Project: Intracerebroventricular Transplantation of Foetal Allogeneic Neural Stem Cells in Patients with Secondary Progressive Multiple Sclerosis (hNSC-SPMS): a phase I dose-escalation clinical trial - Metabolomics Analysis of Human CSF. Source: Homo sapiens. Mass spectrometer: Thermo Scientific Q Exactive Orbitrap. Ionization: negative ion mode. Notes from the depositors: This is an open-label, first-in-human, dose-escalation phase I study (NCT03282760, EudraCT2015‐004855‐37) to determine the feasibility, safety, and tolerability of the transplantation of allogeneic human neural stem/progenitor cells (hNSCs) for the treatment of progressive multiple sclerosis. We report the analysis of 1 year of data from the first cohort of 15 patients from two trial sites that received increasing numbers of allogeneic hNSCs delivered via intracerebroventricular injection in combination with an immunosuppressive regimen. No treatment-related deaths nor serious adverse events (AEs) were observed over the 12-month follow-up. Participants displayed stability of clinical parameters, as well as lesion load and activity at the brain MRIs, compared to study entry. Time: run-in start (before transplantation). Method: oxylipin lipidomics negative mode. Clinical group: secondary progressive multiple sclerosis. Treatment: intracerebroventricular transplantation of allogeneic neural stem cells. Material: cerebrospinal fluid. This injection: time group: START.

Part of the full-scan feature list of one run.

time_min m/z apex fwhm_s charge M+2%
4.33 472.339 2.3e4 3 - -
4.33 300.026 2.5e5 7 - -
4.33 301.023 1.9e5 5 - -
4.33 269.034 8.2e4 2 - -
4.33 415.318 7.4e4 2 1 -
4.33 628.165 6.4e4 1 1 -
4.33 425.054 5.8e4 5 1 -
4.33 381.054 5.7e4 2 - -
4.33 242.038 5.4e4 3 - -
4.33 403.110 4.5e4 3 - -
4.33 558.017 4.1e4 2 - -
4.33 292.995 3.3e4 3 - -
4.33 525.041 3.2e4 3 1 -
4.33 416.002 3.1e4 3 - -
4.33 363.077 2.9e4 1 - -
4.33 382.054 2.5e4 2 - -
4.34 317.071 1.6e5 2 - -
4.34 627.165 9.7e4 2 - -
4.34 312.498 8.9e4 2 - -
4.34 313.656 8.6e4 3 - -
4.34 517.046 5.5e4 3 1 67
4.34 243.035 5.3e4 3 - -
4.34 519.103 3.3e4 1 - -
4.34 415.004 2.7e4 2 - -
4.34 353.049 2.4e4 2 - -
4.34 413.003 2.4e4 2 - -
4.34 302.023 2.4e4 5 - -
4.34 389.095 2.4e4 1 - -
4.34 527.075 2.3e4 2 - -
4.34 458.001 2.0e4 2 - -
4.35 463.059 1.2e5 2 1 21
4.35 459.007 5.4e4 3 - -
4.35 428.301 3.2e4 3 - -
4.35 437.024 3.1e4 2 - -
4.35 456.345 2.7e4 2 - -
4.35 318.980 2.5e4 3 - -
4.35 291.161 3.1e4 4 - -
4.35 364.286 2.0e4 7 - -
4.36 409.273 1.0e5 2 - -
4.36 585.099 5.6e4 2 1 -
4.36 411.270 4.2e4 2 - -
4.36 373.185 2.2e4 2 - -
4.36 785.506 2.0e4 2 - -
4.37 521.083 1.7e5 4 1 28
4.37 575.070 5.0e4 2 1 -
4.37 407.257 9.9e4 2 - -
4.37 226.987 4.5e4 4 - -
4.37 409.254 3.6e4 1 - -
4.37 367.014 2.4e4 2 - -
4.38 326.188 3.5e4 12 - -
4.38 435.082 1.7e5 2 1 -
4.39 632.036 1.3e5 4 - -
4.39 133.985 2.7e5 1 - -
4.39 225.007 2.6e5 8 - -
4.39 427.068 1.5e5 4 1 -
4.39 193.035 1.2e5 3 - -
4.39 477.129 1.2e5 4 - -
4.39 301.005 1.0e5 3 - -
4.39 487.022 9.5e4 3 - -
4.39 505.051 7.3e4 4 - -
4.39 279.164 6.8e4 2 - -
4.39 145.086 6.0e4 5 - -
4.39 153.102 4.1e4 4 - -
4.40 137.026 3.1e5 3 - -
4.40 153.002 2.5e5 2 - -
4.40 357.014 2.4e5 3 - -
4.40 224.031 1.9e5 8 - -
4.40 152.967 1.2e5 3 - -
4.40 233.028 1.0e5 4 - -
4.40 409.022 9.9e4 2 - -
4.40 179.019 9.9e4 2 - -
4.40 212.045 9.2e4 3 - -
4.40 151.987 8.5e4 2 - -
4.40 165.818 6.9e4 4 - -
4.40 358.993 6.5e4 3 - -
4.40 411.019 5.9e4 3 - -
4.40 157.097 5.5e4 4 - -
4.40 267.964 5.1e4 3 - -
4.41 168.019 1.7e5 2 - -
4.41 165.816 1.2e5 2 - -
4.41 166.775 1.0e5 2 - -
4.41 136.972 9.4e4 3 - -
4.41 166.811 8.8e4 2 - -
4.41 633.037 7.4e4 4 - -
4.41 132.975 6.2e4 2 - -
4.41 213.043 5.3e4 3 - -
4.41 132.976 8.5e4 1 - -
4.41 455.072 7.1e4 4 - -
4.41 136.050 6.5e4 5 - -
4.41 360.973 5.0e4 4 - -
4.41 119.961 4.7e4 3 - -
4.42 377.273 2.4e5 30 - -
4.42 221.154 2.2e5 2 - -
4.42 449.254 8.6e4 2 - -
4.42 499.090 5.2e4 3 - -
4.42 255.196 5.1e4 5 - -
4.42 311.223 4.2e4 2 - -
4.42 447.081 4.0e4 2 - -
4.42 511.116 2.8e4 2 - -
4.43 250.145 1.2e5 2 - -
4.43 311.259 3.6e4 1 - -
4.43 414.322 3.5e4 2 - -
4.43 169.097 3.2e4 2 - -
4.43 327.254 3.0e5 3 1 -
4.43 240.064 8.0e4 3 - -
4.43 465.111 5.1e4 3 - -
4.43 359.011 4.7e4 2 - -
4.43 532.020 4.5e4 2 - -
4.43 156.894 4.2e4 2 - -
4.43 141.066 3.8e4 2 - -
4.43 729.365 3.6e4 2 - -
4.43 233.015 3.6e4 2 - -
4.43 105.044 2.7e4 3 - -
4.44 117.927 1.2e5 31 - -
4.44 497.093 6.5e4 2 - -
4.44 349.236 5.4e4 2 - -
4.44 215.009 4.1e4 23 - -
4.44 449.060 3.5e4 2 - -
4.44 291.160 3.1e4 2 - -
4.44 127.086 2.9e4 2 - -
4.44 124.039 2.7e4 2 - -
4.44 658.159 2.3e4 1 - -
4.44 124.050 2.1e4 1 - -
4.44 127.039 2.1e4 1 - -
4.44 645.066 2.3e5 3 1 39
4.44 635.036 1.1e5 2 - -
4.44 637.035 8.2e4 1 - -
4.44 199.133 4.8e4 23 - -
4.44 187.097 4.6e4 2 - -
4.44 409.273 3.9e4 2 - -
4.44 499.072 3.5e4 2 - -
4.44 524.062 2.4e4 1 - -
4.45 358.014 3.8e4 7 - -
4.45 551.147 2.0e4 1 - -
4.45 137.026 1.1e5 4 - -
4.45 583.433 8.8e4 5 1 -
4.46 477.093 2.1e5 3 - -
4.46 388.270 2.0e5 2 - -
4.46 494.124 1.7e5 4 - -
4.46 507.139 1.3e5 3 - -
4.46 180.972 1.3e5 4 - -
4.46 527.020 1.0e5 2 - -
4.46 483.059 8.8e4 3 - -
4.46 287.045 7.9e4 3 - -
4.46 487.054 7.8e4 3 - -
4.46 244.997 6.7e4 3 - -
4.46 102.955 5.5e4 6 - -
4.46 489.002 5.4e4 4 - -
4.46 187.133 3.8e4 3 - -
4.46 118.926 3.3e4 3 - -
4.47 301.023 3.0e5 3 - -
4.47 491.000 2.8e5 3 - -
4.47 453.037 2.7e5 2 - -
4.47 568.089 2.4e5 2 1 -
4.47 208.975 2.4e5 3 - -
4.47 226.986 2.0e5 2 - -
4.47 539.094 1.9e5 2 1 -
4.47 452.072 1.9e5 2 - -
4.47 492.997 1.5e5 2 1 -
4.47 305.964 1.4e5 2 - -
4.47 361.081 1.4e5 2 - -
4.47 274.972 1.3e5 2 - -
4.47 465.055 1.3e5 2 - -
4.47 717.105 1.1e5 2 1 -
4.47 313.165 1.1e5 8 - -
4.47 390.263 1.1e5 2 - -
4.47 306.961 1.1e5 2 - -
4.47 491.090 8.7e4 2 - -
4.47 417.071 8.3e4 4 - -
4.47 641.108 8.1e4 2 - -
4.47 388.865 6.8e4 3 - -
4.47 489.110 6.3e4 2 - -
4.47 128.958 5.3e4 4 - -
4.47 535.135 4.5e4 4 - -
4.47 458.050 4.4e4 3 - -
4.47 209.975 4.2e4 2 - -
4.47 302.023 4.0e4 3 - -
4.47 473.109 3.9e4 3 - -
4.47 323.169 3.6e4 6 - -
4.48 388.283 2.8e5 2 1 -
4.48 232.924 2.7e5 2 - -
4.48 434.131 2.4e5 2 - -
4.48 347.011 2.2e5 2 - -
4.48 701.252 1.8e5 3 1 30
4.48 503.069 1.6e5 3 1 -
4.48 761.151 1.6e5 2 1 55
4.48 689.111 1.5e5 2 1 40
4.48 350.971 1.5e5 2 - -
4.48 491.999 1.5e5 3 - -
4.48 434.144 1.3e5 2 - -
4.48 301.006 1.3e5 3 - -
4.48 488.108 1.1e5 3 - -
4.48 525.039 9.2e4 3 - -
4.48 389.280 9.0e4 2 - -
4.48 634.015 8.8e4 3 - -
4.48 473.030 5.7e4 3 - -
4.48 507.104 5.6e4 2 - -
4.48 467.054 5.1e4 2 - -
4.48 380.159 3.8e4 7 - -
4.48 534.967 3.8e4 3 - -
4.48 465.074 3.5e4 2 - -
4.48 481.087 3.4e4 2 - -
4.48 215.053 2.3e4 9 - -
4.48 279.164 2.4e5 3 - -
4.48 465.092 1.7e5 3 1 -
4.48 360.083 1.6e5 3 - -
4.48 433.013 1.0e5 3 - -
4.48 363.042 9.9e4 3 - -
4.48 501.051 8.7e4 3 - -
4.48 469.044 8.1e4 2 - -
4.48 302.985 6.9e4 3 - -
4.48 266.963 6.5e4 3 - -
4.48 667.048 6.4e4 3 - -
4.48 508.140 5.8e4 2 - -
4.48 431.124 5.6e4 3 - -
4.48 257.176 5.2e4 13 - -
4.48 474.094 4.9e4 3 - -
4.48 454.068 4.4e4 3 - -
4.48 505.125 3.8e4 3 - -
4.48 102.779 3.6e4 2 - -
4.48 227.165 3.5e4 20 - -
4.48 164.082 3.3e4 22 - -
4.49 353.201 1.9e5 2 - -
4.49 171.027 9.5e4 22 - -
4.49 478.090 7.8e4 3 - -
4.49 453.072 5.6e4 3 - -
4.49 369.127 5.6e4 6 - -
4.49 558.989 5.0e4 1 - -
4.49 569.067 4.7e4 4 - -
4.49 443.013 4.6e4 2 - -
4.49 104.952 3.0e4 5 - -
4.49 154.946 2.8e4 3 - -
4.49 134.035 2.2e4 20 - -
4.49 379.156 1.6e5 8 - -
4.49 485.055 3.4e4 2 - -
4.49 159.065 2.9e4 20 - -
4.50 523.062 1.3e5 3 1 -
4.50 150.066 7.0e4 24 - -
4.50 594.123 3.4e4 19 - -
4.50 433.031 3.2e4 1 - -
4.50 160.998 2.2e4 4 - -
4.50 134.046 2.2e4 19 - -
4.50 451.023 6.7e4 2 1 -
4.50 169.034 2.4e4 4 - -
4.50 127.037 2.4e4 19 - -
4.51 313.238 8.2e4 4 - -
4.51 216.124 3.8e4 19 - -
4.51 159.102 2.6e4 19 - -
4.51 479.018 2.4e4 4 - -
4.51 447.064 2.2e5 6 1 -
4.51 493.070 4.1e4 4 - -
4.51 463.078 4.0e4 3 - -
4.51 411.019 4.0e4 3 - -
4.51 285.207 3.0e4 5 - -
4.51 168.102 2.5e4 19 - -
4.51 270.216 2.5e4 9 - -
4.51 118.926 2.3e4 19 - -
4.51 411.270 2.0e4 2 - -
4.52 397.226 8.9e4 3 1 -
4.52 423.044 3.9e4 2 - -
4.52 410.021 2.4e4 2 - -
4.52 485.278 2.4e4 2 - -
4.53 421.227 1.8e5 3 1 -
4.53 414.322 5.1e4 3 - -
4.53 441.252 4.0e4 3 - -
4.53 313.043 3.2e4 4 - -
4.53 112.039 2.3e4 19 - -
4.53 165.261 6.1e4 3 - -
4.53 449.061 5.0e4 3 1 -
4.53 162.019 2.8e4 22 - -
4.53 512.237 2.4e4 18 - -
4.53 215.128 2.0e4 11 - -
4.54 345.132 5.3e4 3 - -
4.54 588.331 3.2e4 2 - -
4.55 289.937 3.6e4 18 - -
4.55 538.315 2.3e4 5 - -
4.55 327.094 2.3e4 2 - -
4.55 341.270 4.8e4 3 1 -
4.55 125.034 2.8e4 19 - -
4.55 182.081 2.5e4 20 - -
4.55 249.978 2.4e4 18 - -
4.55 571.112 2.2e4 18 - -
4.55 284.992 2.1e4 2 - -
4.56 612.331 5.7e4 2 1 -
4.56 619.289 3.7e4 2 - -
4.56 789.423 2.3e4 3 1 -
4.56 315.254 2.2e4 19 - -
4.56 564.331 3.0e4 3 - -
4.56 485.020 2.9e4 2 - -
4.57 477.322 3.1e4 2 - -
4.57 179.056 2.2e4 2 - -
4.58 407.257 1.5e5 2 1 33
4.58 431.317 4.4e4 2 - -
4.58 405.035 2.3e4 4 - -
4.58 297.244 1.1e5 14 1 -
4.58 409.273 1.0e5 3 1 27
4.58 159.893 3.7e4 19 - -
4.59 523.062 5.5e4 4 1 29
4.59 226.006 3.2e4 3 - -
4.60 503.286 3.8e4 2 - -
4.60 303.989 3.3e4 18 - -
4.60 373.163 2.2e4 7 - -
4.61 305.176 1.9e5 7 1 -
4.61 307.047 4.3e4 5 - -
4.61 233.028 3.1e4 4 - -
4.61 295.228 2.2e4 8 - -
4.61 223.376 3.8e4 7 - -
4.61 297.582 2.8e4 3 - -
4.61 158.892 2.5e4 19 - -
4.61 127.086 2.4e4 20 - -
4.61 199.170 2.2e4 4 - -
4.62 315.058 3.0e5 3 - -
4.62 588.331 1.6e5 2 1 -
4.62 300.043 9.6e4 3 - -
4.62 407.145 8.8e4 3 1 38
4.62 425.071 4.6e4 4 1 -
4.62 317.054 4.6e4 3 - -
4.62 301.041 3.3e4 2 - -
4.62 365.035 2.4e4 2 - -
4.62 153.066 2.4e4 18 - -
4.62 204.940 2.3e4 18 - -
4.63 243.196 9.9e4 3 - -
4.63 316.057 5.6e4 3 - -
4.63 524.278 2.7e4 2 - -
4.63 171.019 2.3e4 18 - -
4.63 479.018 4.3e4 2 1 -
4.63 222.679 2.4e4 7 - -
4.64 645.066 2.2e5 2 1 39
4.64 576.998 5.4e4 2 1 24
4.64 581.050 3.5e4 2 1 -
4.64 490.998 2.2e4 5 - -
4.64 159.008 2.1e4 4 - -
4.64 735.035 2.0e4 2 - -
4.64 667.048 1.2e5 2 1 34
4.64 418.959 1.1e5 2 1 22
4.64 689.093 6.5e4 2 1 42
4.64 205.159 6.1e4 2 - -
4.64 759.044 5.9e4 2 1 55
4.64 713.053 2.7e4 3 - -
4.64 662.056 2.5e4 3 1 -
4.64 683.092 2.3e4 3 - -
4.64 256.236 2.2e4 19 - -
4.66 156.894 3.5e4 20 - -
4.66 146.960 2.0e4 17 - -
4.66 335.190 1.6e5 2 1 14
4.66 564.331 1.5e5 2 1 -
4.66 323.190 6.5e4 2 - -
4.66 499.072 3.6e4 4 1 51
4.66 165.066 2.8e4 13 - -
4.66 157.097 2.7e4 19 - -
4.66 449.098 2.1e4 2 - -
4.66 227.201 2.0e4 19 - -
4.67 583.120 2.9e5 2 1 33
4.67 241.039 2.2e5 3 - -
4.67 573.091 1.4e5 3 1 62
4.67 537.114 4.6e4 3 1 32
4.67 403.092 4.3e4 2 - -
4.67 379.189 3.7e4 2 - -
4.67 242.038 2.6e4 3 - -
4.67 243.036 2.2e4 2 - -
4.67 149.096 2.0e4 2 - -
4.68 627.146 3.5e4 2 1 -
4.68 399.275 3.1e4 3 - -
4.69 505.052 7.2e4 7 - -
4.69 449.043 8.3e4 3 1 -
4.69 527.021 5.0e4 3 1 26
4.70 495.049 2.5e5 3 1 23
4.70 299.259 1.6e5 11 1 -
4.70 485.020 4.1e4 2 1 56
4.70 367.246 2.6e4 14 - -
4.71 259.119 3.5e4 3 - -
4.71 389.041 3.6e4 5 1 -
4.72 493.070 1.4e5 3 1 22
4.72 483.041 3.0e4 2 - -
4.73 393.172 1.6e5 9 1 -
4.73 398.328 3.1e4 3 - -
4.73 411.291 3.1e4 2 - -
4.73 327.254 2.2e4 3 - -
4.73 653.302 3.0e4 3 1 -
4.73 383.143 2.9e4 7 - -
4.73 461.159 2.7e4 3 - -
4.73 361.167 2.6e4 4 - -
4.74 499.072 3.6e4 3 1 65
4.74 367.216 2.7e4 3 - -
4.75 509.100 2.3e4 3 - -
4.76 523.062 3.0e5 2 1 29
4.76 451.023 2.4e4 2 - -
4.76 192.928 2.2e4 18 - -
4.77 271.228 1.2e5 3 1 -
4.77 283.264 4.4e4 23 - -
4.77 331.213 3.2e4 2 - -
4.77 116.920 3.1e4 17 - -
4.77 585.449 2.3e4 3 - -
4.78 659.118 1.1e5 2 1 38
4.78 525.041 7.6e4 2 1 26
4.78 649.089 4.4e4 2 1 61
4.78 635.426 4.2e4 3 1 -
4.78 121.039 3.4e4 22 - -
4.78 595.100 2.6e4 2 - -
4.78 434.991 2.4e4 2 - -
